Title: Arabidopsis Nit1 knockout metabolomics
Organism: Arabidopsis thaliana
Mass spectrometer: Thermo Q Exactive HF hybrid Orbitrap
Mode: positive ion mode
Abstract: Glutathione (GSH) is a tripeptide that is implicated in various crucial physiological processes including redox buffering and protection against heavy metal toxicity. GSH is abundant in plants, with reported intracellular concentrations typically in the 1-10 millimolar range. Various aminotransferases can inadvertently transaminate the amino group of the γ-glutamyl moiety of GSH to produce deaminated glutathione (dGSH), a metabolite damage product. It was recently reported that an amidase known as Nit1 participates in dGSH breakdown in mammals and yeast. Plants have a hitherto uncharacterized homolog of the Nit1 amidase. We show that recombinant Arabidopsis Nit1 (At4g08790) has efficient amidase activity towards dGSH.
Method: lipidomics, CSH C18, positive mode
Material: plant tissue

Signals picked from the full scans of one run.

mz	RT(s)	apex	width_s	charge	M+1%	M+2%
754.5392	303	1.4e6	4	1	56	-
196.6444	303	1.2e6	3	-	-	-
784.1705	303	7.9e5	2	-	-	-
608.5259	303	5.3e5	2	-	-	-
791.5062	303	5.3e5	3	-	-	-
192.8924	303	5.2e5	3	-	-	-
909.5394	303	1.6e6	3	1	54	30
925.5292	303	1.4e6	4	-	-	-
599.5040	303	1.1e6	6	1	58	-
753.5525	303	6.5e5	3	-	-	-
825.7479	303	6.1e5	2	-	-	-
603.5351	304	1.7e6	3	1	46	-
199.1450	304	5.7e5	5	-	-	-
792.5757	304	1.7e6	3	1	58	-
242.1210	304	5.7e5	4	-	-	-
965.6183	305	1.1e6	4	1	64	-
926.5364	305	9.8e5	3	1	45	-
209.0812	305	3.7e5	4	-	-	-
129.1024	305	3.3e5	5	-	-	-
301.1413	305	1.4e6	3	1	15	-
366.2644	305	9.7e5	8	-	-	-
905.5072	305	9.0e5	3	1	82	43
187.0578	305	4.4e5	3	-	-	-
324.2173	306	2.5e6	7	1	19	-
824.6263	306	2.3e6	3	1	58	-
817.5234	306	1.2e6	3	1	39	-
214.0994	306	9.0e5	14	-	-	-
619.5223	306	6.8e5	5	-	-	-
187.0619	306	6.7e5	5	-	-	-
436.3426	306	5.9e5	3	-	-	-
258.0980	306	4.6e5	4	-	-	-
823.6056	306	4.4e5	3	-	-	-
144.1749	306	3.9e5	5	-	-	-
413.2668	306	3.5e5	3	-	-	-
214.1021	306	1.3e6	19	-	-	-
188.0550	306	4.5e5	3	-	-	-
478.3903	306	3.7e5	3	-	-	-
766.5385	306	3.6e5	2	-	-	-
199.1506	306	3.2e5	4	-	-	-
339.2899	306	9.7e5	4	-	-	-
156.1133	306	7.6e5	5	-	-	-
509.5048	306	7.3e5	3	1	37	-
194.1213	306	3.2e5	3	-	-	-
738.5055	307	3.9e6	6	1	41	14
586.4391	307	6.8e5	2	1	28	-
924.2703	307	5.3e5	2	-	-	-
214.0743	307	4.9e5	5	-	-	-
413.8020	307	3.7e5	3	-	-	-
202.6468	308	7.5e5	3	-	-	-
926.2677	308	3.3e5	2	-	-	-
202.8980	308	3.2e5	3	-	-	-
179.3782	308	3.4e6	3	-	-	-
179.3833	308	2.0e6	3	-	-	-
716.8698	308	8.0e5	3	-	-	-
179.6290	308	7.3e5	3	-	-	-
716.1639	308	7.2e5	3	-	-	-
179.6338	308	4.9e5	3	-	-	-
202.6525	308	4.3e5	6	-	-	-
554.5154	309	1.2e6	3	1	26	-
803.6288	309	8.1e5	3	1	70	-
196.3937	310	2.7e6	3	-	-	-
196.3995	310	1.8e6	3	-	-	-
782.5709	310	1.1e6	4	-	-	-
923.5179	310	8.7e5	2	1	88	-
184.0736	310	8.0e5	4	-	-	-
196.6446	310	6.8e5	3	-	-	-
933.5752	310	6.7e5	3	1	45	-
196.6499	310	4.2e5	3	-	-	-
620.5339	310	1.3e6	3	1	36	-
895.5213	310	7.7e5	2	1	53	-
784.1795	310	5.4e5	3	-	-	-
131.1626	311	1.5e6	18	-	-	-
214.1467	311	3.6e5	14	-	-	-
619.5307	312	2.7e6	3	-	-	-
163.1331	312	1.8e6	42	-	-	-
840.5872	312	1.8e6	3	1	63	20
341.3055	312	7.6e5	5	-	-	-
765.6189	312	5.0e5	3	-	-	-
214.0744	312	4.9e5	16	-	-	-
240.1616	312	3.5e5	3	-	-	-
827.5649	312	2.5e6	2	1	57	-
556.5306	312	2.1e6	2	1	47	-
814.5606	312	2.1e6	3	1	51	-
764.5227	312	2.0e6	2	1	45	-
756.5548	312	1.6e6	4	1	47	-
643.5307	312	8.8e5	3	1	42	-
335.2584	312	8.2e5	3	-	-	-
801.5495	312	7.7e5	2	1	60	-
601.5196	312	6.9e5	3	-	-	-
185.6314	312	6.0e5	2	-	-	-
766.6221	312	4.8e5	2	-	-	-
941.5408	312	4.6e5	1	-	-	-
185.6365	312	4.1e5	2	-	-	-
338.3423	312	3.4e5	3	-	-	-
445.3681	312	3.6e6	3	1	33	-
580.4940	312	7.5e5	3	1	39	-
392.7787	312	5.6e5	4	2	24	-
478.3900	312	5.5e5	2	-	-	-
644.5624	312	5.3e5	3	-	-	-
690.5087	312	3.4e5	3	-	-	-
279.1527	313	4.1e5	5	-	-	-
585.4308	313	3.7e5	5	-	-	-
986.6794	314	7.4e5	5	1	72	-
778.5975	314	4.0e5	2	-	-	-
991.6353	314	4.0e5	3	-	-	-
749.5350	314	1.4e6	5	1	47	-
480.5508	314	1.1e6	4	1	47	-
907.3870	314	4.2e5	4	-	-	-
579.5269	315	4.9e5	4	-	-	-
214.0804	315	1.4e6	7	-	-	-
144.1750	315	3.2e5	4	-	-	-
885.5546	315	3.4e6	8	1	59	-
836.6367	315	6.8e5	2	1	45	-
550.4179	315	3.4e5	2	-	-	-
629.2264	316	4.0e5	4	-	-	-
552.4310	316	3.2e5	5	-	-	-
226.8767	316	2.6e6	5	2	38	-
994.6286	316	2.0e6	4	1	64	32
227.1272	316	2.0e6	5	2	14	-
226.8838	316	1.5e6	5	2	37	-
227.1344	316	1.2e6	5	2	17	-
1008.6461	316	5.9e5	4	1	72	-
191.0706	316	4.2e5	3	-	-	-
308.2076	316	3.3e5	7	-	-	-
905.5061	316	3.2e5	2	-	-	-
921.5044	317	7.8e5	4	1	84	51
569.4355	317	4.9e5	8	-	-	-
771.5168	317	1.7e6	3	1	35	-
228.1053	317	5.3e5	15	-	-	-
953.6178	318	2.5e6	2	1	60	23
948.6624	318	1.7e6	3	1	67	23
765.6183	318	6.6e5	7	-	-	-
792.5630	318	6.2e5	7	1	68	-
887.4959	318	6.1e5	3	-	-	-
575.5051	318	3.8e5	4	-	-	-
738.5084	318	3.8e5	4	1	35	-
826.5954	318	3.7e5	4	1	73	-
580.4944	318	3.6e6	3	1	38	11
392.7786	318	3.3e6	3	2	45	-
953.5305	318	2.0e6	3	1	78	39
704.5236	318	1.9e6	3	1	37	-
812.6177	318	1.3e6	3	1	54	-
814.5594	318	9.0e5	3	-	-	-
794.5679	318	8.7e5	2	1	44	-
800.6555	318	6.6e5	5	-	-	-
714.5075	318	6.3e5	3	1	59	-
691.5106	318	4.0e5	1	-	-	-
371.2412	318	3.5e5	6	-	-	-
167.0342	318	3.1e5	5	-	-	-
209.0811	319	5.9e5	10	-	-	-
390.7469	319	5.2e5	2	-	-	-
740.5231	319	4.6e5	4	-	-	-
129.1024	319	4.4e5	12	-	-	-
766.6215	319	4.1e5	5	-	-	-
194.1213	319	3.1e5	10	-	-	-
758.5702	319	2.5e6	5	1	41	-
756.5547	319	2.2e6	3	1	52	-
887.5673	319	2.0e6	4	1	58	14
185.6314	319	1.6e6	3	-	-	-
888.6320	319	1.5e6	3	1	38	-
185.6368	319	9.9e5	3	-	-	-
769.4894	319	9.6e5	7	1	52	-
601.5197	319	9.4e5	3	1	47	-
888.5048	319	9.3e5	4	-	-	-
585.4508	319	9.0e5	3	-	-	-
746.5794	319	8.8e5	4	-	-	-
185.8822	319	7.1e5	2	-	-	-
690.5090	319	5.8e5	5	-	-	-
747.6096	319	5.0e5	8	1	43	-
801.6597	319	4.9e5	5	-	-	-
867.5445	319	4.2e5	3	1	84	-
185.8874	319	3.7e5	3	-	-	-
997.5920	319	3.7e5	4	1	74	-
816.6505	319	3.1e5	4	-	-	-
324.2175	320	3.8e6	9	1	20	-
611.4654	320	1.8e6	3	1	37	12
751.5339	320	1.3e6	6	1	50	-
583.4157	320	1.0e6	5	1	45	-
911.4904	320	8.7e5	3	-	-	-
912.4947	320	8.2e5	2	1	52	-
188.0551	320	6.2e5	10	-	-	-
605.5157	320	5.6e5	3	-	-	-
171.1494	320	4.8e5	57	-	-	-
745.5929	320	4.2e5	8	-	-	-
214.0705	320	3.7e5	4	-	-	-
338.3424	320	3.5e5	8	-	-	-
993.6325	320	3.5e5	8	-	-	-
903.5660	320	1.2e6	10	1	53	-
786.5045	320	1.1e6	4	1	40	-
820.5838	320	8.0e5	3	1	33	-
605.5507	320	6.5e5	3	1	32	-
797.5200	320	6.1e5	6	1	43	-
812.5808	320	5.5e5	3	-	-	-
933.5750	320	5.2e5	4	1	55	-
437.3465	320	3.7e5	5	-	-	-
882.6075	320	3.6e5	2	-	-	-
551.4261	321	7.3e5	4	-	-	-
445.3683	321	1.4e6	5	1	35	-
478.3901	322	7.8e5	6	-	-	-
406.7944	322	5.6e5	3	2	53	-
